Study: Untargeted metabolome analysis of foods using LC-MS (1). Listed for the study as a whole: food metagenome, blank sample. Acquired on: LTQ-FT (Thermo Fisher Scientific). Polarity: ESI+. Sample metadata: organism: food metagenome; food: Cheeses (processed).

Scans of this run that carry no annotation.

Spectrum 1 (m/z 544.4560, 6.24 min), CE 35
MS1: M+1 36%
271.019	7
299.180	25
354.998	12
411.297	7
439.466	100
508.120	6
511.845	8
526.160	12

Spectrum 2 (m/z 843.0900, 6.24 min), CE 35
715.895	45
770.760	100
771.813	55

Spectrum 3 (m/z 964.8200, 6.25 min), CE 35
479.831	41
594.722	100
928.720	67

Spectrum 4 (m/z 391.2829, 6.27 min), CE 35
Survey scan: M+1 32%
113.009	6
148.974	100
150.086	50
166.879	41
260.719	10
278.825	10
279.757	56
332.007	15
336.312	8
349.129	6
350.837	15
364.902	4

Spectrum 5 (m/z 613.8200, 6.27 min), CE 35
299.263	54
330.894	35
357.253	55
399.438	91
531.958	71
568.027	100
574.630	93
585.776	90

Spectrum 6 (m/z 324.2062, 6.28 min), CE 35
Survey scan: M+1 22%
268.127	31
269.197	100

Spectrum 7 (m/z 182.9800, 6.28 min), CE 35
141.899	100

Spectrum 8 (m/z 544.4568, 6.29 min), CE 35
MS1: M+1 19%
216.156	15
271.228	17
298.975	41
326.924	14
353.393	5
355.316	21
383.347	12
400.199	6
411.380	65
416.048	10
439.496	100
456.913	9
457.517	8
467.463	10
470.162	8
501.330	31
503.542	5
510.391	29

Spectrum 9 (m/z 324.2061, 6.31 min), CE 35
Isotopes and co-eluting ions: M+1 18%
212.095	4
268.182	42
269.223	100

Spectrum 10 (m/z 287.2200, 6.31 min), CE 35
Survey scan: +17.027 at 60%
199.046	17
237.876	4
246.154	42
249.009	5
259.046	6
268.275	17
269.289	100
270.004	13

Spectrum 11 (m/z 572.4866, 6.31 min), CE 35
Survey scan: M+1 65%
299.136	43
327.233	52
330.147	11
355.404	22
383.429	56
409.224	14
420.891	5
467.544	100
523.323	9
530.547	10
536.055	13
537.203	19
542.952	15
544.647	24
548.674	17
558.061	17

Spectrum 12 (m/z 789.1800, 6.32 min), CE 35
486.937	29
587.450	48
611.593	41
658.940	28
741.537	100
743.265	61
744.631	25

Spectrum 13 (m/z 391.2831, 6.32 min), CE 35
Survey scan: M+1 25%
150.013	37
167.023	69
206.024	18
219.185	22
231.284	32
261.009	52
279.113	100
280.288	23
283.837	8
345.842	11
374.221	81

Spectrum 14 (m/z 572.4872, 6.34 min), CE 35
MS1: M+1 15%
271.280	15
299.290	60
327.185	6
354.671	15
355.332	20
383.193	43
466.823	34
467.425	100
473.535	9
495.536	16
512.989	21
517.861	8
525.835	11
528.995	7
530.865	8
533.982	32
546.692	5
554.184	10
555.251	18

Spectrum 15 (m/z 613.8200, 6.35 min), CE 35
283.309	100
398.640	29
576.962	99
605.652	98

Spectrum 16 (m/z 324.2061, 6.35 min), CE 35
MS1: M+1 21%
268.134	27
269.254	100

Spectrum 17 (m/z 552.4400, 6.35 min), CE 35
143.155	15
240.296	15
240.921	45
267.197	50
304.786	41
354.106	37
460.918	35
472.064	25
493.045	20
506.129	34
507.200	100
533.892	75
535.298	22

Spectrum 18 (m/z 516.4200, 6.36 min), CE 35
136.167	21
243.265	84
271.207	94
326.930	15
383.309	100
475.102	69
475.859	36

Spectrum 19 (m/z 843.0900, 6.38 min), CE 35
403.937	10
601.028	31
781.486	6
796.045	8
798.328	22
824.739	19
832.682	100

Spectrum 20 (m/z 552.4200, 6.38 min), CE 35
244.806	71
313.290	91
380.830	46
399.896	100
505.800	59
515.706	85
533.659	87
535.128	25

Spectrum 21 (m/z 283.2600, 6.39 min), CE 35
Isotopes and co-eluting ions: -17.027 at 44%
109.035	6
122.897	6
135.077	6
136.941	5
142.992	6
149.182	7
165.139	8
203.251	5
237.057	6
241.860	54
247.284	29
265.243	100

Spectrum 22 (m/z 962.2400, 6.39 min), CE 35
894.025	51
921.626	100

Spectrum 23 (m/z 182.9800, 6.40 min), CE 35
141.939	100

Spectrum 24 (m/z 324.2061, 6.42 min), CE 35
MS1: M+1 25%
268.175	100

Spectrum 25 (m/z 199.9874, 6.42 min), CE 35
154.105	8
158.943	100
181.971	14

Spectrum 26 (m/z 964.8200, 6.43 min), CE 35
321.813	98
810.550	28
947.309	100

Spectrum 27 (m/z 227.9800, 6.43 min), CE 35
186.910	100
200.064	9
209.141	5
210.143	5

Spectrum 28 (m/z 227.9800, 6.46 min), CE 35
186.838	100
199.920	5
209.196	7
210.110	5
211.142	6

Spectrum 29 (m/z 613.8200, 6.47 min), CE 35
225.271	100
361.317	38
365.398	34
557.737	91
570.271	19
572.866	59
577.035	24
591.065	41

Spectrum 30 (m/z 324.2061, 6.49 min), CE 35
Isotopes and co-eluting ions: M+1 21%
268.157	100
